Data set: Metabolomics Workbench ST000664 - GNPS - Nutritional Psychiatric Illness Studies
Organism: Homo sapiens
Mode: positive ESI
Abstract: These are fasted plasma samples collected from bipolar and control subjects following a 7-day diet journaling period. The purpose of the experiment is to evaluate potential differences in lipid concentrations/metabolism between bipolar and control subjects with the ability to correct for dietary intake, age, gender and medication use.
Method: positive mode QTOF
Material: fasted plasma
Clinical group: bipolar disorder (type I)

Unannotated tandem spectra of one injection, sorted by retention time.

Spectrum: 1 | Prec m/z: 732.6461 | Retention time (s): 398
Ion m/z | Height
184.0725 | 1000
185.0757 | 374
714.5938 | 97
730.2488 | 53
124.9997 | 51

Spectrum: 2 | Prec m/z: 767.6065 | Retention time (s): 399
Ion m/z | Height
184.0731 | 1000
626.5198 | 867
185.0760 | 191
625.5174 | 61
765.1096 | 51

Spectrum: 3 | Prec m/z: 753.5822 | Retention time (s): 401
Ion m/z | Height
753.5826 | 1000
694.5096 | 253
570.5180 | 171

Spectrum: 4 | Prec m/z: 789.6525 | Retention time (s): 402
Ion m/z | Height
731.6001 | 1000
184.0731 | 322
730.4789 | 56
772.5809 | 42

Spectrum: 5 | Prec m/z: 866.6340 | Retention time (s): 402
Ion m/z | Height
808.5795 | 1000
866.6308 | 202
184.0733 | 104

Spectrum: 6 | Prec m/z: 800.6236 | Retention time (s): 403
Ion m/z | Height
742.5690 | 1000
184.0741 | 296
772.5877 | 49
773.5862 | 43

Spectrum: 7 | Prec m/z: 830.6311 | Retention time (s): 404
Ion m/z | Height
772.5797 | 1000
184.0738 | 151

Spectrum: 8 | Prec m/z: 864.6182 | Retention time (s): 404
Ion m/z | Height
806.5648 | 1000
782.5629 | 682
723.4786 | 129
184.0743 | 128
804.4848 | 59
599.5024 | 44

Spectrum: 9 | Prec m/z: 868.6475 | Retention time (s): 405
Ion m/z | Height
810.5955 | 1000
868.6462 | 166
184.0741 | 103

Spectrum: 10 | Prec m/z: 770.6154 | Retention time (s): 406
Ion m/z | Height
761.5842 | 1000
184.0737 | 955
762.5881 | 894
760.5798 | 501
763.5902 | 356
185.0768 | 225
186.0781 | 87
629.5383 | 69

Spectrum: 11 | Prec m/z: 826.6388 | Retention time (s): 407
Ion m/z | Height
768.5831 | 1000
826.6405 | 238
184.0735 | 130

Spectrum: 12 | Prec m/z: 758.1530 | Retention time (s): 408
Ion m/z | Height
184.0738 | 1000
185.0764 | 42

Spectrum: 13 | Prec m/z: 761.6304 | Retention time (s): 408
Ion m/z | Height
184.0733 | 1000
185.0758 | 410
759.1390 | 225
125.0009 | 110
184.9630 | 70
497.3407 | 52
86.0984 | 49
184.8508 | 41

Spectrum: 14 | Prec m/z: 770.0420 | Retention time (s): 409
Ion m/z | Height
761.5842 | 1000
760.5812 | 690
762.5868 | 485
184.0736 | 371
185.0759 | 54

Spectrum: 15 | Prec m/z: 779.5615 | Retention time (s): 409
Ion m/z | Height
779.5573 | 1000
504.3422 | 116
478.3284 | 91
760.5812 | 87
651.4374 | 45
720.5200 | 44
577.5215 | 39
184.0735 | 34
739.4608 | 23
761.5798 | 22
596.5449 | 21
666.2836 | 17
596.5258 | 15
638.4219 | 15
720.5496 | 14
772.5195 | 13
777.0638 | 10
479.3225 | 8
638.5386 | 8
504.2789 | 8
505.3441 | 7
445.2755 | 6

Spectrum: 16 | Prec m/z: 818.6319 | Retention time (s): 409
Ion m/z | Height
760.5801 | 1000
184.0739 | 157

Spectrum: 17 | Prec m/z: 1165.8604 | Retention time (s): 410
Ion m/z | Height
760.5778 | 1000
761.5825 | 454
810.5945 | 418
811.6048 | 218
184.0733 | 93
1165.8655 | 65
762.5788 | 59

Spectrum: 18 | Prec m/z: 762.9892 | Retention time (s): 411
Ion m/z | Height
184.0735 | 1000
185.0764 | 324
186.0777 | 137
125.0002 | 42

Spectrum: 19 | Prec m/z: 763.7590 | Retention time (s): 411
Ion m/z | Height
184.0737 | 1000
185.0766 | 453
186.0779 | 334
761.1367 | 60
187.0806 | 46

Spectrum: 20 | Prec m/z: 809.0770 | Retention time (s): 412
Ion m/z | Height
184.0730 | 1000
760.5778 | 303
782.5586 | 253
783.5620 | 240
761.5790 | 214
809.0786 | 117
625.5145 | 96
749.4989 | 87
185.0772 | 57
750.5085 | 51
798.5054 | 47
674.5123 | 46
673.5074 | 44

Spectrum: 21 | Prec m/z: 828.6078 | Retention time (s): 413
Ion m/z | Height
828.6055 | 1000
184.0732 | 178
770.5984 | 146
811.5978 | 10
810.5861 | 10

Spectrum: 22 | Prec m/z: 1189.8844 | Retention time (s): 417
Ion m/z | Height
810.5934 | 1000
808.5753 | 995
786.5939 | 971
1189.8705 | 707
760.5751 | 598
782.5578 | 463
787.5954 | 449
832.5756 | 429
809.5808 | 271
783.5620 | 244
184.0728 | 226
833.5725 | 225
811.5861 | 224
761.5779 | 215
811.6194 | 152
788.6074 | 142
748.5814 | 122
783.6325 | 95
758.5567 | 82
749.5867 | 82
834.5807 | 80
784.5582 | 65

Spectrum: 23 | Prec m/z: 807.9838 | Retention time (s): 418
Ion m/z | Height
787.5977 | 1000
786.5944 | 858
184.0733 | 451
788.5996 | 234
185.0759 | 50

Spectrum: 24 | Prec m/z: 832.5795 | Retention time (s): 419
Ion m/z | Height
832.5753 | 1000
773.5024 | 166
649.5098 | 156
810.5949 | 58
811.5961 | 49
184.0731 | 32
774.5917 | 19
627.5331 | 13

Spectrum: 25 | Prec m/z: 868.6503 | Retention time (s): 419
Ion m/z | Height
810.5951 | 1000
868.6461 | 151
184.0733 | 107

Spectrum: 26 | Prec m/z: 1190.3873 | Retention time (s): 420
Ion m/z | Height
808.5779 | 1000
786.5914 | 966
810.5946 | 238
787.6008 | 164
809.5800 | 119
760.5748 | 84
184.0730 | 83
749.5090 | 72
784.5736 | 48
811.5896 | 45
774.5999 | 44

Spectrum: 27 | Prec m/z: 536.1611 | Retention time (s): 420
Ion m/z | Height
536.1638 | 1000
281.0501 | 832
503.1070 | 361
519.1373 | 274
415.0329 | 267
326.9659 | 157
147.0654 | 120
299.0629 | 108
341.0144 | 78
221.0835 | 75
149.0455 | 40
73.0489 | 34

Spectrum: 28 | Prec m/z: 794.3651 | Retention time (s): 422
Ion m/z | Height
653.5435 | 1000
184.0732 | 933
786.5919 | 294
760.5825 | 224
784.5811 | 68
652.5367 | 57
761.5852 | 52

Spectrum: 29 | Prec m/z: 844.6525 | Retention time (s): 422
Ion m/z | Height
786.5932 | 1000
844.6467 | 131
184.0733 | 113

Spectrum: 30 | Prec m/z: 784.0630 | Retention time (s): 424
Ion m/z | Height
184.0733 | 1000
185.0765 | 53

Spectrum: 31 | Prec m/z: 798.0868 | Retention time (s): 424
Ion m/z | Height
184.0731 | 1000
786.5946 | 961
787.5950 | 913
798.0846 | 173
749.5013 | 146
625.5093 | 111
750.5024 | 103
768.5451 | 83
626.5168 | 78
185.0760 | 67
627.5322 | 65

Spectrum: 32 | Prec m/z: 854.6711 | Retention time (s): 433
Ion m/z | Height
796.6132 | 1000
854.6678 | 151
184.0732 | 107

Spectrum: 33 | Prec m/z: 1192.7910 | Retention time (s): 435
Ion m/z | Height
1192.7849 | 1000
259.1697 | 221
1063.6431 | 122
1119.7056 | 93
812.6074 | 92
534.5204 | 87
1007.5831 | 64
1175.7700 | 62
552.5320 | 50
1007.6142 | 30
897.5825 | 25
813.6182 | 17
1175.7396 | 17
843.5324 | 15
808.5811 | 15
899.6066 | 14
951.5313 | 14
1101.6995 | 13
1045.6417 | 13
553.5370 | 13
786.6134 | 13
759.6360 | 12

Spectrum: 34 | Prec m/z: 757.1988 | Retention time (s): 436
Ion m/z | Height
184.0722 | 1000
185.0777 | 208
615.5617 | 104

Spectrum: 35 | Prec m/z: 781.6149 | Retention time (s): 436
Ion m/z | Height
781.6126 | 1000
722.5405 | 280
598.5480 | 135

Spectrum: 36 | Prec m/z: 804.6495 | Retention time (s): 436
Ion m/z | Height
746.6009 | 1000
804.6511 | 174
184.0730 | 137

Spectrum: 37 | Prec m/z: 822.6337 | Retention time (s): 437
Ion m/z | Height
822.6309 | 1000
764.6022 | 450
184.0731 | 197
763.5988 | 54

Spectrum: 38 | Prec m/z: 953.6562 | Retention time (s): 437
Ion m/z | Height
759.6313 | 1000
953.6597 | 223
184.0731 | 147

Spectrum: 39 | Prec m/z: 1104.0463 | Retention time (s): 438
Ion m/z | Height
534.5195 | 1000
552.5329 | 426
1104.0562 | 338
264.2684 | 84
516.5106 | 64

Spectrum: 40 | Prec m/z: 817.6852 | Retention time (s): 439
Ion m/z | Height
759.6292 | 1000
184.0732 | 246
759.5489 | 53

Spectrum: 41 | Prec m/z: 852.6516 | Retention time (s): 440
Ion m/z | Height
794.5995 | 1000
852.6455 | 227
184.0732 | 108

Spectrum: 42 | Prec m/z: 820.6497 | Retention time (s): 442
Ion m/z | Height
762.5938 | 1000
184.0742 | 182

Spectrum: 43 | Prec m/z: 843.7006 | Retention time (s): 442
Ion m/z | Height
785.6473 | 1000
184.0739 | 197
843.6956 | 153

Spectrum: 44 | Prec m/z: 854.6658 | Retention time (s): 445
Ion m/z | Height
796.6140 | 1000
854.6661 | 151
184.0728 | 114

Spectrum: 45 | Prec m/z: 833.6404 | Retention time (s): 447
Ion m/z | Height
833.6437 | 1000
774.5711 | 238
650.5801 | 134
775.6072 | 30

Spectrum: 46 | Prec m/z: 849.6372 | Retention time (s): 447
Ion m/z | Height
791.6209 | 1000
790.6206 | 180
184.0732 | 178
185.0766 | 42

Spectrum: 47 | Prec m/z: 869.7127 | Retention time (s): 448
Ion m/z | Height
811.6603 | 1000
184.0733 | 182
869.7107 | 149

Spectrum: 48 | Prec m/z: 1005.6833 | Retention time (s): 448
Ion m/z | Height
811.6645 | 1000
1005.6879 | 232
184.0733 | 135
811.5901 | 93

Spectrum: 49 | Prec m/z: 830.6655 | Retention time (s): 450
Ion m/z | Height
772.6138 | 1000
830.6570 | 340
184.0736 | 127

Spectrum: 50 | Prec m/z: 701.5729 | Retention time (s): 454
Ion m/z | Height
701.5742 | 1000
59.0638 | 229
184.0752 | 67
666.5302 | 23
684.5611 | 19
641.4631 | 15
371.1069 | 11

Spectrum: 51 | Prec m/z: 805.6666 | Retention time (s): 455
Ion m/z | Height
805.6666 | 1000
184.0734 | 188
747.6060 | 128
800.6670 | 17
788.6136 | 15
789.6171 | 14
774.6496 | 13
773.6430 | 12
795.6237 | 12
799.6586 | 10
746.5906 | 9
664.5662 | 9
746.4893 | 9
796.6261 | 8
185.0765 | 8
776.1003 | 8
622.4896 | 8

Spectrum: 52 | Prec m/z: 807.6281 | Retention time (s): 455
Ion m/z | Height
807.6265 | 1000
748.5554 | 200
624.5616 | 102
184.0730 | 44

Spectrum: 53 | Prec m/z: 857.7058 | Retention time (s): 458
Ion m/z | Height
799.6562 | 1000
184.0737 | 169
857.7043 | 131

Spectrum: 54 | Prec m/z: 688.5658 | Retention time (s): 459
Ion m/z | Height
495.4019 | 1000
688.5642 | 891
341.3055 | 296
537.4450 | 235
565.4770 | 157
551.4726 | 99
523.4370 | 85
509.4243 | 77
635.5827 | 64
579.5005 | 61
615.4983 | 42

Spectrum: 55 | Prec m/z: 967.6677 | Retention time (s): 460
Ion m/z | Height
773.6429 | 1000
967.6796 | 238
184.0738 | 116

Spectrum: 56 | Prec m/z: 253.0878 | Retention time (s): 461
Ion m/z | Height
195.0362 | 1000
116.9690 | 643
59.0634 | 415
253.0889 | 136
134.9793 | 61

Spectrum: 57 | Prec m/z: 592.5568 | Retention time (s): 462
Ion m/z | Height
574.5533 | 1000
592.5636 | 397
262.2523 | 366
264.2700 | 149
556.5470 | 132
534.3550 | 65
236.2393 | 63
250.2538 | 53

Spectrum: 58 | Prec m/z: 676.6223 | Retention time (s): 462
Ion m/z | Height
676.6247 | 1000
59.0631 | 162
600.5820 | 59
59.0750 | 46
674.4786 | 37

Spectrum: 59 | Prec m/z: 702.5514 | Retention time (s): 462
Ion m/z | Height
59.0632 | 1000
495.2712 | 121
551.3185 | 110
355.0714 | 79
607.3836 | 73
60.0644 | 55
364.2586 | 41

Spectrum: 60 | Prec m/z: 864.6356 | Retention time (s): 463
Ion m/z | Height
864.6398 | 1000
184.0734 | 118
806.5659 | 114
806.5984 | 20
670.5788 | 10
782.5640 | 9
195.0370 | 9
806.6612 | 7
196.0364 | 7

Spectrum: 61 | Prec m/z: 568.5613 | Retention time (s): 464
Ion m/z | Height
550.5495 | 1000
568.5609 | 971
284.2944 | 201
266.2814 | 77
302.3070 | 42
532.5386 | 41

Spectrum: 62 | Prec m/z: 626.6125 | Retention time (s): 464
Ion m/z | Height
626.6137 | 1000
59.0629 | 236
568.5577 | 74
285.1629 | 57
550.5460 | 45
286.1803 | 36
204.0945 | 34
552.4203 | 34
303.1757 | 33
340.2978 | 18
286.1676 | 16

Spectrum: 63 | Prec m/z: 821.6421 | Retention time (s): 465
Ion m/z | Height
821.6439 | 1000
763.5933 | 287
762.5726 | 239
638.5812 | 122
184.0724 | 36
